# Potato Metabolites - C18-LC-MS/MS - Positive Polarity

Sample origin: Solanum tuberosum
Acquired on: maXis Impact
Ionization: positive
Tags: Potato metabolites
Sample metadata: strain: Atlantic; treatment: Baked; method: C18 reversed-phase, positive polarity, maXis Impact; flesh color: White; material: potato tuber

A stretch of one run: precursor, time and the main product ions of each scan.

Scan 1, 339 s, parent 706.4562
706.4559 / 100
704.4407 / 14

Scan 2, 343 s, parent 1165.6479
854.5138 / 16
853.5174 / 50
852.5140 / 100

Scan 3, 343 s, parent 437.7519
437.7509 / 11
400.3484 / 5
399.3475 / 33
398.3440 / 100
129.0564 / 9
98.0981 / 6
85.0280 / 5

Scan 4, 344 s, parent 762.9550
640.8640 / 20
632.3585 / 21
631.8594 / 26
514.3238 / 55
412.2923 / 19
270.1457 / 67
252.1351 / 100
245.1864 / 40
215.1388 / 31
201.1240 / 19
187.1443 / 43
173.1291 / 61
169.0977 / 33
86.0968 / 28

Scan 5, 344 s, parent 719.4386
698.3806 / 27
514.3247 / 45
485.2684 / 23
400.1809 / 29
287.0987 / 46
270.1456 / 69
253.1380 / 23
252.1343 / 100
245.1853 / 44
215.1400 / 39
187.1444 / 57
169.0975 / 56
129.1024 / 28
86.0969 / 74

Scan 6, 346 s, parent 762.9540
514.3223 / 49
412.2916 / 18
383.2274 / 20
365.2173 / 21
270.1448 / 67
252.1345 / 100
245.1863 / 35
215.1393 / 37
201.1228 / 21
187.1444 / 50
173.1283 / 81
169.0973 / 41
141.1018 / 19
86.0966 / 37

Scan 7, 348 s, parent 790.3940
790.3911 / 33
708.3550 / 24
707.8515 / 24
658.3202 / 19
510.2770 / 21
509.2748 / 54
344.1960 / 43
338.1814 / 33
265.1547 / 35
245.1284 / 100
217.1336 / 77
173.1277 / 31
120.0804 / 21
110.0711 / 18

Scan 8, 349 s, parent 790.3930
790.3919 / 33
708.3517 / 28
707.8530 / 26
541.1908 / 34
509.2748 / 62
344.1960 / 53
279.0982 / 36
265.1539 / 34
251.1045 / 62
245.1286 / 89
217.1333 / 100
173.1275 / 38
120.0799 / 32
110.0720 / 36

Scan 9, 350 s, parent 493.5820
422.1999 / 7
368.1230 / 8
253.0949 / 15
245.1302 / 7
237.1352 / 30
220.1071 / 11
217.1320 / 20
181.1056 / 8
166.0861 / 26
166.0604 / 17
129.1016 / 14
120.0802 / 100
110.0714 / 30
103.0534 / 11

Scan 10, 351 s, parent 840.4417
838.4917 / 100
806.4380 / 39
509.2702 / 19
362.1755 / 30
344.1584 / 28
281.1237 / 25
245.1288 / 45
219.1324 / 30
217.1312 / 43
212.1020 / 23
173.1317 / 28
136.0776 / 19
129.1008 / 32
120.0802 / 30

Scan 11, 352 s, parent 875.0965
871.5109 / 38
868.4300 / 42
867.9260 / 33
818.8956 / 44
818.3935 / 54
761.8520 / 32
696.3334 / 50
412.2669 / 30
315.1322 / 28
259.0921 / 100
241.0813 / 69
231.0957 / 37
148.0589 / 32
129.1020 / 32

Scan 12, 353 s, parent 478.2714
400.3473 / 6
399.3455 / 29
398.3412 / 100
380.3287 / 6
129.0545 / 24
120.0793 / 6
111.0436 / 9
85.0282 / 5

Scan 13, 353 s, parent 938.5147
938.5137 / 100
935.9866 / 1
896.5246 / 1
895.5225 / 5
894.5206 / 8
734.4453 / 1
398.3412 / 1
380.3314 / 1
189.0759 / 1

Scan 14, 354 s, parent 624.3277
622.0286 / 100
558.0143 / 4
540.0052 / 14
477.9901 / 6
475.9923 / 4
344.1973 / 8
245.1287 / 13
218.1470 / 6
217.1339 / 13
201.1235 / 5
173.1288 / 16
129.1023 / 11
120.0811 / 6

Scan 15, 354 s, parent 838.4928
838.4935 / 100
685.3418 / 1
427.2657 / 1
365.3228 / 1
344.1928 / 1
245.1317 / 1
244.0905 / 1
201.1246 / 1
198.1270 / 1
197.1307 / 1
187.1405 / 1
142.1276 / 1
136.0801 / 1
120.0822 / 1

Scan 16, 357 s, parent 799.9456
718.3855 / 42
718.1398 / 24
514.3680 / 58
326.1685 / 47
228.1311 / 36
227.1031 / 59
213.1593 / 100
201.1219 / 24
199.1078 / 75
185.1646 / 94
183.1490 / 27
136.0750 / 31
129.1017 / 35
86.0968 / 33

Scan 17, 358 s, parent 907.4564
900.5112 / 47
772.4550 / 53
761.8209 / 51
674.3889 / 38
673.3849 / 100
632.2756 / 33
631.7794 / 38
487.3201 / 36
414.2000 / 35
301.1130 / 35
261.0901 / 42
200.1031 / 34
147.1104 / 37
86.0972 / 35

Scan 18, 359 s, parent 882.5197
882.5172 / 100
880.5062 / 8
344.1987 / 6
259.1061 / 5
245.1272 / 6
229.1153 / 6
229.0982 / 5
227.1006 / 6
218.1521 / 12
159.0939 / 5
145.0539 / 5
136.0749 / 6
129.1012 / 12
120.0816 / 10

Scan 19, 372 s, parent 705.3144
463.3037 / 12
446.2985 / 28
445.2930 / 100
429.2875 / 8
428.2882 / 39
427.2830 / 100
409.2722 / 29
381.2790 / 11
343.2240 / 15
329.2121 / 6
297.2248 / 6
289.1784 / 37
139.1111 / 41
125.0953 / 10

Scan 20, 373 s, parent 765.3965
622.0228 / 21
570.2767 / 29
425.2348 / 23
406.1605 / 26
326.1728 / 45
277.1275 / 20
276.1259 / 34
263.1341 / 21
259.0942 / 35
258.1099 / 63
241.0811 / 29
185.1646 / 23
129.1009 / 30
120.0799 / 100

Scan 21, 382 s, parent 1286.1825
1286.1848 / 56
1246.8198 / 23
1208.4968 / 29
1203.4785 / 25
402.2175 / 28
283.1387 / 39
233.1468 / 53
212.1038 / 56
186.1253 / 23
160.0982 / 23
159.0913 / 100
138.0536 / 27
130.0622 / 33
120.0834 / 34

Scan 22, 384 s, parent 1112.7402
1096.4858 / 19
1083.7368 / 18
1072.9438 / 17
454.2389 / 15
229.1566 / 36
217.1384 / 17
215.1435 / 15
187.1438 / 44
177.0989 / 16
136.0752 / 30
120.0890 / 23
116.0701 / 100
86.0991 / 34
84.0778 / 15

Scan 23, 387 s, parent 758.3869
457.2050 / 38
440.2093 / 28
357.1773 / 28
326.1678 / 67
276.1346 / 43
258.1063 / 30
233.1628 / 27
230.1139 / 31
229.1169 / 100
214.1192 / 52
183.1138 / 44
165.1010 / 34
120.0787 / 94
118.0836 / 32

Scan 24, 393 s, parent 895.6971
687.4368 / 80
542.2568 / 64
490.2372 / 47
443.1865 / 42
426.2037 / 43
358.1219 / 36
357.1760 / 46
297.1181 / 43
260.1957 / 41
228.1336 / 100
203.1050 / 53
185.0910 / 68
131.0802 / 40
129.1006 / 46

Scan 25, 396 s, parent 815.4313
522.2567 / 31
440.2081 / 29
425.2386 / 29
405.1811 / 34
375.1879 / 39
357.1773 / 41
326.1717 / 36
276.1342 / 74
258.1086 / 46
247.1278 / 35
229.1180 / 100
185.1645 / 37
183.1122 / 34
120.0793 / 67

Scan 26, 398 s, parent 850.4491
590.3275 / 55
522.2521 / 50
518.2329 / 56
474.7471 / 55
405.1757 / 50
398.2369 / 52
389.2210 / 54
375.1930 / 52
357.1795 / 74
340.1413 / 50
276.1354 / 100
258.1050 / 54
229.1202 / 74
157.1309 / 58

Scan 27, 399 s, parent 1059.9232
1059.9160 / 100
1026.5642 / 9
1026.5283 / 8
1022.8976 / 8
989.5280 / 10
988.9128 / 11
494.3262 / 8
326.1724 / 8
284.2043 / 8
270.1822 / 17
227.1038 / 12
185.1647 / 17
183.1465 / 10
171.1125 / 16

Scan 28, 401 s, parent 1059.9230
1059.9220 / 100
990.1902 / 10
989.5352 / 7
989.2179 / 13
383.2692 / 10
326.1657 / 7
270.1796 / 12
258.1083 / 7
228.1099 / 10
227.1032 / 15
211.1433 / 11
185.1662 / 9
183.1492 / 9
86.0939 / 11

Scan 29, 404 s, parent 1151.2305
787.4725 / 41
786.4741 / 81
756.3872 / 45
658.4095 / 63
655.3362 / 84
559.3431 / 100
542.2581 / 46
471.2229 / 45
428.2506 / 42
373.2806 / 54
357.1777 / 47
245.1866 / 41
228.1344 / 81
129.1014 / 92

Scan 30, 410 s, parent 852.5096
852.5077 / 100
850.4860 / 6
846.0884 / 5
808.1235 / 3
500.2647 / 4
231.2554 / 3
231.0680 / 3
198.1369 / 3
136.0774 / 4
129.0611 / 3
120.0773 / 6
116.0812 / 4
114.0917 / 3
101.1116 / 3
